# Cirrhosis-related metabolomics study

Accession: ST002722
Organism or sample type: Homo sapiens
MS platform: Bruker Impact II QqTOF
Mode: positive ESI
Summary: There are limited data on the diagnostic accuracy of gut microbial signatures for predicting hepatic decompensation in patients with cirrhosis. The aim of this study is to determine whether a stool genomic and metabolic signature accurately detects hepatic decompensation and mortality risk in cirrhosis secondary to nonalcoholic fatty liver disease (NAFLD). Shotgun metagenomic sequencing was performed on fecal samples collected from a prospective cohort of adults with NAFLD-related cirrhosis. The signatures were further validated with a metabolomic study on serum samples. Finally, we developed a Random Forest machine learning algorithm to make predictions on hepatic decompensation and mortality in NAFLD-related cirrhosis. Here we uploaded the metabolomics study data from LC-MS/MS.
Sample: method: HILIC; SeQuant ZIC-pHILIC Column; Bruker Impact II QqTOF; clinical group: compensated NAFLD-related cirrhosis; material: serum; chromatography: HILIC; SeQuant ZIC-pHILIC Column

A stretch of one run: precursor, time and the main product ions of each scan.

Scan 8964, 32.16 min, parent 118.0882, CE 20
peak 72.081 / 100

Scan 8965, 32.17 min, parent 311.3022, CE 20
peak 91.054 / 100 | peak 95.085 / 29 | peak 149.022 / 35

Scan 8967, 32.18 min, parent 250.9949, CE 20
peak 196.965 / 37 | peak 223.976 / 98 | peak 241.986 / 100

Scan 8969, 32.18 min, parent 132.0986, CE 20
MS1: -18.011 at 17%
peak 86.097 / 100 | peak 89.070 / 17

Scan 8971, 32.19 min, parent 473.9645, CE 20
peak 464.954 / 100

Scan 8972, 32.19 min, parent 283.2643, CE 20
peak 282.101 / 100

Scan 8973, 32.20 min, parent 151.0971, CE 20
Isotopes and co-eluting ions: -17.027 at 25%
peak 150.091 / 100

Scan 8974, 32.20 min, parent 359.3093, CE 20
peak 163.073 / 100

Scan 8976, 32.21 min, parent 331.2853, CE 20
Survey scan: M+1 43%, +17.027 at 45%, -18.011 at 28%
peak 91.054 / 100 | peak 149.023 / 35

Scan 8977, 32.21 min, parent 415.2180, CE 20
peak 119.086 / 100

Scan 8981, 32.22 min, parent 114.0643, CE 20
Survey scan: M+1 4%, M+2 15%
peak 70.065 / 100 | peak 114.066 / 100

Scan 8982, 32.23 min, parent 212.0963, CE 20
peak 212.094 / 100

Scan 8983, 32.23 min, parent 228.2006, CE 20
peak 67.054 / 80 | peak 81.070 / 56 | peak 95.086 / 100 | peak 109.101 / 77

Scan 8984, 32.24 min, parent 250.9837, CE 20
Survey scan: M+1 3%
peak 196.965 / 61 | peak 223.976 / 100 | peak 241.987 / 72 | peak 250.986 / 49

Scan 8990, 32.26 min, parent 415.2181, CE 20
peak 119.085 / 100

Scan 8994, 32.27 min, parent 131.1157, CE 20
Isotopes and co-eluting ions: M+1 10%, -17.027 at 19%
peak 86.096 / 100 | peak 89.070 / 17

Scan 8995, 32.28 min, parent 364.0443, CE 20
peak 114.066 / 100

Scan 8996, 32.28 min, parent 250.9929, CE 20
peak 196.964 / 69 | peak 223.975 / 100 | peak 241.986 / 90

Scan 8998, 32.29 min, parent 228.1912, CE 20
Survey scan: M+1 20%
peak 81.070 / 47 | peak 95.086 / 100 | peak 97.100 / 38 | peak 109.102 / 50

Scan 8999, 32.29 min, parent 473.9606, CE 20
peak 464.962 / 66 | peak 473.957 / 100

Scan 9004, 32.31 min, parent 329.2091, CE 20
peak 91.054 / 100 | peak 311.293 / 42

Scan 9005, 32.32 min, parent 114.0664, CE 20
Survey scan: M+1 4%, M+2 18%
peak 70.065 / 88 | peak 114.066 / 100

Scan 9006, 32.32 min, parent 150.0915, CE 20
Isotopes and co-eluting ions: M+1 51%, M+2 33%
peak 108.081 / 55 | peak 150.091 / 100

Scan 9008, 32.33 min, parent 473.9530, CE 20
peak 464.957 / 91 | peak 473.958 / 100

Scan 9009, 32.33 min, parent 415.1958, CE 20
peak 119.085 / 100

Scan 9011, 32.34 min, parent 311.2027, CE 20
peak 91.054 / 100 | peak 311.202 / 30

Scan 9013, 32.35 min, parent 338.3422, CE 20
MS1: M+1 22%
peak 90.055 / 74 | peak 338.341 / 100

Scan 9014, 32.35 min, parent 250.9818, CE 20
peak 196.964 / 42 | peak 223.976 / 100 | peak 241.986 / 89

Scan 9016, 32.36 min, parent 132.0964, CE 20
peak 86.096 / 100 | peak 89.071 / 21

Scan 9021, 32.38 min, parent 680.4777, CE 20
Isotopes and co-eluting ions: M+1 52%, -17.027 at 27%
peak 607.391 / 20 | peak 663.453 / 100 | peak 664.456 / 43 | peak 665.461 / 15

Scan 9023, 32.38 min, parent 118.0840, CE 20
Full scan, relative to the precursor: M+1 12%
peak 72.081 / 100

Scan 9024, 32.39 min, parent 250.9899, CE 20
peak 196.964 / 71 | peak 223.976 / 100 | peak 241.986 / 81 | peak 250.988 / 43

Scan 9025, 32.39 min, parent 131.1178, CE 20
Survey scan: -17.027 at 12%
peak 86.096 / 100 | peak 131.118 / 15

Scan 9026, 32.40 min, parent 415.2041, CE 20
peak 119.086 / 100

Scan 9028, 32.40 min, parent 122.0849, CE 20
peak 122.097 / 100

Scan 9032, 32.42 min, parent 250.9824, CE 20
peak 196.964 / 30 | peak 223.976 / 100 | peak 241.986 / 55

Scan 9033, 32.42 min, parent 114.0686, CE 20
peak 70.065 / 100 | peak 114.066 / 82

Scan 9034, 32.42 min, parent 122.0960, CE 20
peak 122.097 / 100

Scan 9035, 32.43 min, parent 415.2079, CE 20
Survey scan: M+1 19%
peak 119.086 / 100

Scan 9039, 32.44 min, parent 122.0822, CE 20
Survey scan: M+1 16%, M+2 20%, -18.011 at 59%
peak 122.096 / 100

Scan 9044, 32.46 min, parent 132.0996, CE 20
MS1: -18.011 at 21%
peak 86.096 / 100 | peak 89.070 / 23

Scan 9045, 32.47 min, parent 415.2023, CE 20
peak 119.085 / 100 | peak 135.080 / 25

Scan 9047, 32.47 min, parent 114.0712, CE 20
peak 70.066 / 100

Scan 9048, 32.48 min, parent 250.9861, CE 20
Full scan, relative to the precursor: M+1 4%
peak 196.966 / 57 | peak 223.975 / 100 | peak 241.986 / 77 | peak 250.988 / 57

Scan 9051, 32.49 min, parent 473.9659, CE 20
peak 464.956 / 100

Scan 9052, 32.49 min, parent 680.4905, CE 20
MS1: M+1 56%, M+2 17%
peak 607.395 / 18 | peak 663.455 / 100 | peak 664.457 / 39 | peak 665.460 / 16

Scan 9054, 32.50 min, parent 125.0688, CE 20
peak 125.071 / 100

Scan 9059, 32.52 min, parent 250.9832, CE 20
peak 196.964 / 58 | peak 223.976 / 100 | peak 241.987 / 83 | peak 250.987 / 51

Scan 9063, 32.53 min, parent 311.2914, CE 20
peak 91.054 / 100 | peak 95.085 / 30 | peak 149.024 / 38

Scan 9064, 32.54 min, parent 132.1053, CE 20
peak 86.096 / 100

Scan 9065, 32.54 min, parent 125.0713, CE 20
peak 125.070 / 100

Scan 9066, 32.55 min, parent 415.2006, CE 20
peak 119.085 / 100

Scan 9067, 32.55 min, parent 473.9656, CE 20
peak 473.955 / 100

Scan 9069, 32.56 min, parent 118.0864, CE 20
peak 72.080 / 100

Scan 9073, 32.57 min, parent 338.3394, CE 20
peak 71.085 / 51 | peak 90.054 / 58 | peak 338.342 / 100

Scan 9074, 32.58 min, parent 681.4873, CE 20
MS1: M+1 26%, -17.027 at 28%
peak 607.393 / 27 | peak 663.454 / 100 | peak 664.458 / 43 | peak 665.464 / 16

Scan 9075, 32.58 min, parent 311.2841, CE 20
peak 91.054 / 100 | peak 149.024 / 54

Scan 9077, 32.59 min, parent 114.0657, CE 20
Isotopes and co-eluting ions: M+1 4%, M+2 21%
peak 70.065 / 72 | peak 114.065 / 100

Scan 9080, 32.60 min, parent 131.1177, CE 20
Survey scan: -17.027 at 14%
peak 86.096 / 100

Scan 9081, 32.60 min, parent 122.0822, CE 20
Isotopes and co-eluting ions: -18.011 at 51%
peak 122.097 / 100

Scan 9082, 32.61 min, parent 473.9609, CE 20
peak 464.960 / 97 | peak 473.960 / 100

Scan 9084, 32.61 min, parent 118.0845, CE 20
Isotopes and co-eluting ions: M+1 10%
peak 70.065 / 18 | peak 72.081 / 100

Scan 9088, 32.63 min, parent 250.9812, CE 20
peak 196.965 / 79 | peak 223.975 / 100 | peak 241.987 / 93
